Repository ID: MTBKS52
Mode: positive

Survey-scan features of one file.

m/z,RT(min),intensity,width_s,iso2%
545.470,16.79,2.1e1,4,-
702.525,16.79,1.3e1,5,-
692.700,16.79,3.6e1,5,-
601.536,16.79,3.0e1,5,-
273.175,16.79,2.3e1,7,-
547.501,16.79,2.3e1,7,-
529.436,16.79,2.0e1,3,-
494.471,16.79,1.7e1,5,-
552.552,16.80,4.5e1,10,-
401.292,16.80,3.6e1,9,-
642.595,16.80,2.8e1,4,-
429.317,16.80,2.6e1,3,-
523.503,16.80,2.3e1,6,-
559.497,16.80,2.2e1,5,-
625.653,16.80,2.1e1,3,-
705.702,16.80,1.9e1,4,-
359.244,16.80,1.5e1,4,-
327.258,16.80,1.3e1,5,-
445.319,16.81,3.1e1,6,-
642.606,16.81,2.8e1,6,-
560.522,16.81,2.8e1,2,-
714.680,16.81,2.7e1,5,-
537.518,16.81,2.6e1,4,-
750.519,16.81,2.3e1,6,-
672.642,16.82,3.6e1,9,-
392.300,16.82,3.6e1,4,-
635.638,16.82,2.8e1,4,-
804.558,16.82,1.3e1,2,-
341.263,16.82,1.3e1,5,-
633.616,16.83,3.5e1,4,-
613.545,16.83,2.8e1,6,-
533.473,16.83,2.6e1,7,-
408.359,16.83,1.2e1,8,-
678.689,16.84,4.1e1,5,-
720.725,16.84,3.1e1,6,-
443.332,16.84,2.2e1,3,-
525.525,16.84,2.2e1,4,-
250.186,16.84,2.0e1,5,-
331.216,16.84,1.5e1,3,-
576.546,16.84,4.9e1,8,-
660.632,16.84,4.2e1,5,-
548.524,16.84,4.1e1,12,-
589.545,16.84,3.9e1,10,-
149.027,16.84,3.7e1,8,-
508.491,16.84,2.3e1,13,-
697.670,16.84,2.2e1,5,-
597.499,16.84,2.1e1,5,-
261.145,16.84,1.4e1,4,-
575.421,16.84,1.4e1,6,-
650.658,16.85,4.4e1,5,-
628.577,16.85,3.6e1,5,-
682.646,16.85,2.8e1,6,-
681.652,16.85,2.1e1,5,-
129.994,16.85,2.0e1,3,-
498.492,16.85,1.8e1,4,-
536.172,16.86,4.7e1,6,-
561.519,16.86,3.0e1,3,-
719.549,16.86,2.8e1,9,-
399.323,16.86,2.1e1,3,-
380.338,16.86,1.3e1,9,-
644.607,16.87,4.6e1,10,-
588.551,16.87,3.8e1,6,-
586.520,16.87,3.1e1,7,-
537.176,16.87,3.0e1,3,-
415.293,16.87,2.4e1,7,-
112.091,16.87,1.7e1,7,-
519.464,16.87,1.6e1,4,-
517.443,16.87,1.6e1,12,-
689.535,16.87,1.5e1,6,-
182.196,16.88,5.0e1,5,-
668.624,16.88,3.0e1,5,-
534.494,16.88,2.9e1,7,-
711.659,16.88,1.8e1,5,-
679.455,16.88,1.8e1,4,-
626.558,16.88,1.7e1,5,-
530.470,16.88,1.6e1,9,-
436.352,16.88,1.6e1,3,-
607.603,16.89,4.8e1,4,-
563.526,16.89,3.5e1,6,-
453.400,16.89,1.2e1,4,-
489.326,16.89,9.7e0,4,-
581.578,16.90,4.6e1,7,-
603.562,16.90,4.2e1,14,-
512.524,16.90,3.2e1,7,-
587.533,16.90,3.1e1,8,-
217.107,16.90,3.0e1,6,-
611.632,16.90,2.3e1,5,-
508.481,16.90,2.2e1,3,-
726.693,16.90,2.1e1,5,-
698.664,16.90,2.1e1,5,-
533.480,16.90,2.1e1,4,-
509.475,16.90,1.6e1,4,-
688.665,16.90,4.4e1,7,-
593.573,16.90,4.3e1,7,-
672.631,16.90,3.7e1,4,-
615.548,16.90,3.3e1,7,-
570.586,16.90,2.9e1,3,-
760.725,16.90,2.3e1,3,-
616.578,16.91,5.0e1,3,-
524.519,16.91,3.7e1,6,-
574.527,16.91,3.4e1,6,-
645.615,16.91,3.3e1,4,-
706.694,16.91,3.0e1,3,-
598.622,16.91,2.1e1,5,-
265.966,16.91,2.0e1,8,-
500.518,16.91,1.4e1,5,-
527.547,16.91,1.2e1,5,-
226.963,16.91,9.1e0,6,-
621.610,16.92,5.0e1,14,-
676.672,16.92,4.6e1,6,-
551.531,16.92,3.5e1,8,-
525.515,16.92,2.3e1,6,-
717.703,16.92,1.8e1,3,-
555.577,16.92,1.7e1,5,-
261.139,16.92,1.6e1,5,-
533.375,16.92,1.3e1,3,-
554.566,16.93,4.6e1,9,-
651.666,16.93,3.1e1,6,-
521.487,16.93,2.3e1,6,-
504.442,16.93,1.5e1,3,-
607.591,16.94,4.5e1,6,-
641.575,16.94,3.2e1,6,-
661.644,16.94,3.2e1,7,-
570.592,16.94,3.2e1,4,-
653.592,16.94,2.8e1,3,-
680.682,16.94,2.8e1,4,-
663.646,16.94,2.7e1,4,-
685.636,16.94,2.6e1,6,-
763.542,16.94,2.1e1,5,-
619.444,16.94,1.9e1,5,-
761.600,16.94,1.1e1,5,-
692.688,16.95,4.0e1,4,-
601.539,16.95,3.3e1,4,-
747.583,16.95,2.0e1,8,-
530.449,16.95,1.8e1,6,-
664.479,16.95,1.4e1,5,-
487.371,16.95,2.5e1,3,-
129.990,16.95,2.0e1,7,-
170.103,16.95,1.6e1,3,-
620.444,16.95,1.4e1,4,-
610.631,16.96,4.4e1,5,-
605.587,16.96,4.1e1,6,-
568.592,16.96,3.7e1,5,-
560.510,16.96,2.8e1,3,-
498.504,16.96,2.2e1,5,-
511.504,16.96,1.7e1,7,-
758.709,16.96,1.6e1,5,-
720.529,16.96,9.1e0,4,-
559.502,16.97,1.8e1,4,-
957.558,16.97,1.2e1,6,-
508.472,16.98,2.5e1,3,-
585.507,16.98,2.4e1,5,-
609.614,16.99,4.1e1,11,-
567.563,17.00,3.8e1,5,-
600.543,17.00,3.2e1,6,-
569.583,17.00,2.0e1,4,-
485.383,17.00,1.9e1,7,-
360.331,17.01,4.3e1,4,-
597.509,17.01,2.3e1,5,-
557.469,17.01,1.8e1,4,-
408.347,17.01,1.8e1,3,-
565.559,17.02,4.3e1,6,-
601.554,17.02,3.8e1,3,-
445.320,17.02,3.6e1,14,-
399.308,17.02,3.3e1,5,-
313.240,17.02,2.6e1,3,-
664.471,17.02,1.8e1,7,-
563.534,17.03,4.7e1,11,-
595.601,17.03,4.2e1,6,-
637.656,17.03,4.1e1,6,-
526.541,17.03,3.8e1,10,-
704.699,17.03,3.6e1,8,-
487.367,17.03,3.2e1,9,-
561.509,17.03,2.9e1,4,-
681.620,17.03,2.7e1,3,-
726.685,17.03,2.2e1,4,-
519.472,17.03,2.1e1,8,-
615.557,17.04,4.5e1,9,-
659.614,17.04,4.1e1,4,-
443.335,17.04,2.9e1,9,-
514.541,17.04,2.2e1,4,-
658.627,17.05,4.6e1,9,-
574.537,17.05,4.5e1,15,-
522.506,17.05,3.8e1,4,-
542.452,17.05,2.1e1,6,-
705.534,17.05,1.9e1,3,-
502.424,17.05,1.1e1,6,-
686.666,17.06,4.0e1,12,-
629.572,17.06,3.8e1,6,-
687.654,17.06,3.5e1,6,-
547.496,17.06,3.3e1,13,-
532.502,17.06,3.0e1,8,-
700.674,17.06,2.9e1,6,-
518.476,17.06,2.0e1,15,-
505.451,17.06,1.6e1,7,-
536.516,17.06,5.0e1,6,-
534.505,17.06,4.2e1,4,-
718.711,17.06,3.8e1,8,-
565.549,17.06,3.5e1,2,-
714.687,17.06,3.4e1,10,-
539.526,17.06,3.0e1,9,-
506.473,17.06,2.8e1,3,-
129.992,17.06,2.1e1,4,-
533.373,17.06,2.1e1,9,-
112.090,17.06,2.0e1,8,-
772.758,17.06,1.8e1,5,-
504.457,17.06,1.2e1,4,-
617.580,17.07,4.4e1,9,-
614.560,17.07,3.8e1,3,-
510.506,17.07,3.4e1,3,-
712.664,17.07,3.3e1,4,-
611.636,17.07,3.1e1,7,-
535.493,17.07,2.9e1,6,-
559.501,17.07,2.7e1,6,-
541.555,17.07,2.6e1,6,-
452.408,17.07,2.6e1,6,-
103.958,17.07,2.5e1,24,-
653.581,17.07,2.5e1,10,-
542.566,17.07,2.1e1,5,-
170.100,17.07,1.3e1,4,-
665.446,17.07,1.0e1,4,-
643.581,17.08,4.6e1,5,-
710.675,17.08,3.8e1,11,-
549.515,17.08,3.4e1,14,-
734.713,17.08,2.9e1,9,-
429.325,17.08,2.9e1,4,-
217.108,17.08,2.8e1,7,-
753.700,17.08,1.7e1,4,-
464.415,17.08,1.2e1,4,-
628.584,17.09,5.0e1,8,-
649.638,17.09,4.6e1,6,-
560.522,17.09,3.8e1,6,-
537.522,17.09,3.5e1,8,-
691.679,17.09,3.3e1,6,-
489.346,17.09,3.1e1,5,-
508.493,17.09,2.9e1,6,-
641.582,17.09,2.9e1,9,-
509.481,17.09,2.5e1,12,-
484.391,17.09,2.5e1,5,-
737.706,17.09,2.3e1,5,-
536.524,17.10,5.0e1,12,-
573.514,17.10,4.2e1,11,-
657.603,17.10,4.2e1,13,-
675.653,17.10,3.9e1,7,-
642.596,17.10,3.8e1,4,-
520.481,17.10,3.3e1,17,-
515.423,17.10,1.6e1,4,-
454.366,17.10,1.6e1,3,-
516.442,17.10,1.1e1,4,-
105.955,17.10,1.1e1,4,-
683.625,17.11,3.8e1,8,-
419.328,17.11,3.6e1,4,-
521.480,17.11,3.5e1,15,-
523.506,17.11,2.9e1,4,-
473.354,17.11,2.7e1,4,-
525.527,17.11,2.5e1,5,-
492.453,17.11,2.0e1,7,-
629.581,17.12,3.9e1,7,-
570.476,17.12,3.7e1,9,-
698.649,17.12,3.3e1,7,-
368.397,17.12,1.8e1,5,-
482.474,17.12,1.8e1,3,-
577.549,17.12,5.0e1,19,-
682.633,17.12,4.0e1,9,-
574.528,17.12,3.9e1,7,-
587.525,17.12,3.9e1,15,-
510.496,17.12,3.8e1,3,-
670.633,17.12,3.5e1,11,-
598.616,17.12,3.0e1,5,-
612.640,17.12,2.8e1,6,-
498.508,17.12,2.5e1,22,-
129.989,17.12,2.0e1,8,-
639.681,17.12,1.8e1,4,-
407.340,17.12,1.5e1,4,-
465.428,17.12,1.2e1,3,-
401.295,17.13,4.4e1,15,-
599.531,17.13,4.2e1,6,-
685.640,17.13,2.3e1,5,-
504.448,17.13,1.7e1,4,-
491.436,17.13,1.7e1,4,-
402.294,17.13,1.1e1,5,-
583.596,17.14,3.8e1,6,-
685.651,17.14,3.6e1,8,-
611.625,17.14,3.2e1,5,-
706.732,17.14,3.2e1,5,-
569.595,17.14,3.0e1,8,-
723.519,17.14,1.3e1,6,-
678.690,17.15,4.9e1,8,-
637.645,17.15,4.4e1,7,-
512.523,17.15,3.5e1,6,-
535.507,17.15,3.1e1,8,-
571.485,17.15,3.0e1,4,-
612.560,17.15,2.9e1,3,-
653.682,17.15,2.6e1,7,-
557.461,17.15,2.1e1,5,-
739.632,17.15,1.6e1,4,-
357.268,17.16,4.7e1,42,-
700.657,17.16,4.4e1,5,-
721.535,17.16,3.2e1,6,-
749.530,17.16,3.2e1,5,-
429.317,17.16,3.1e1,9,-
699.616,17.16,2.9e1,4,-
530.474,17.16,1.7e1,4,-
695.738,17.16,1.4e1,5,-
553.545,17.17,4.2e1,5,-
217.111,17.17,3.6e1,7,-
655.585,17.17,3.6e1,3,-
424.369,17.17,2.2e1,4,-
1348.890,17.17,2.1e1,5,-
711.508,17.17,2.0e1,5,-
575.408,17.17,2.0e1,10,-
628.582,17.17,4.5e1,4,-
441.298,17.17,4.4e1,6,-
844.643,17.17,3.3e1,8,-
525.509,17.17,2.8e1,4,-
102.094,17.17,2.2e1,12,-
158.970,17.17,2.0e1,8,-
548.519,17.18,4.9e1,10,-
645.603,17.18,4.5e1,10,-
567.565,17.19,4.9e1,20,-
665.458,17.19,4.8e1,4,-
419.322,17.19,4.3e1,5,-
146.985,17.19,3.6e1,15,-
706.514,17.19,3.0e1,2,-
508.486,17.19,2.9e1,3,-
758.734,17.19,2.3e1,5,-
336.320,17.19,1.5e1,5,-
642.584,17.20,4.4e1,5,-
1347.913,17.20,1.8e1,5,-
547.502,17.21,4.3e1,11,-
696.684,17.21,3.2e1,5,-
506.465,17.21,2.7e1,6,-
515.434,17.21,2.2e1,6,-
273.168,17.21,2.2e1,6,-
505.446,17.21,2.0e1,12,-
699.222,17.21,1.7e1,4,-
468.459,17.21,9.1e0,7,-
633.619,17.22,5.0e1,5,-
675.638,17.22,4.9e1,5,-
563.530,17.22,3.9e1,4,-
526.535,17.22,3.9e1,4,-
146.982,17.22,3.3e1,7,-
691.683,17.22,3.3e1,5,-
712.671,17.22,3.0e1,4,-
559.495,17.22,2.9e1,7,-
558.500,17.22,2.8e1,8,-
533.488,17.22,2.9e1,7,-
526.432,17.22,2.4e1,7,-
529.434,17.22,2.2e1,5,-
485.375,17.22,2.2e1,7,-
686.651,17.23,5.0e1,14,-
589.552,17.23,4.5e1,10,-
600.551,17.23,4.4e1,7,-
673.645,17.23,3.5e1,9,-
406.333,17.23,3.4e1,6,-
719.535,17.23,2.7e1,4,-
495.480,17.23,2.5e1,10,-
684.215,17.23,2.4e1,3,-
518.481,17.23,2.2e1,4,-
507.460,17.23,1.8e1,6,-
656.611,17.24,4.9e1,9,-
629.569,17.24,4.9e1,5,-
421.340,17.24,3.0e1,8,-
584.615,17.24,3.0e1,7,-
525.527,17.24,2.8e1,4,-
484.494,17.24,2.5e1,5,-
685.218,17.24,1.8e1,4,-
536.518,17.25,4.8e1,4,-
401.295,17.25,4.7e1,20,-
522.503,17.25,3.8e1,15,-
528.431,17.25,2.9e1,4,-
158.974,17.25,1.2e1,3,-
651.654,17.26,5.0e1,14,-
661.637,17.26,4.9e1,16,-
537.515,17.26,4.3e1,4,-
709.708,17.26,3.1e1,6,-
701.669,17.26,2.3e1,4,-
698.233,17.26,2.1e1,5,-
265.967,17.26,2.1e1,9,-
733.584,17.26,1.4e1,5,-
478.435,17.26,1.3e1,3,-
649.650,17.27,4.9e1,5,-
583.606,17.27,4.3e1,7,-
597.609,17.27,4.0e1,8,-
665.688,17.27,2.9e1,4,-
545.482,17.27,2.6e1,3,-
341.268,17.27,1.4e1,7,-
423.356,17.27,1.4e1,4,-
663.645,17.28,4.4e1,7,-
313.245,17.28,3.5e1,5,-
740.668,17.28,2.5e1,3,-
531.386,17.28,2.1e1,8,-
760.734,17.28,2.0e1,3,-
410.349,17.28,1.7e1,5,-
706.703,17.29,4.6e1,7,-
535.499,17.29,4.3e1,23,-
512.512,17.29,3.5e1,5,-
559.505,17.29,3.0e1,5,-
526.430,17.29,2.8e1,3,-
612.548,17.29,2.7e1,10,-
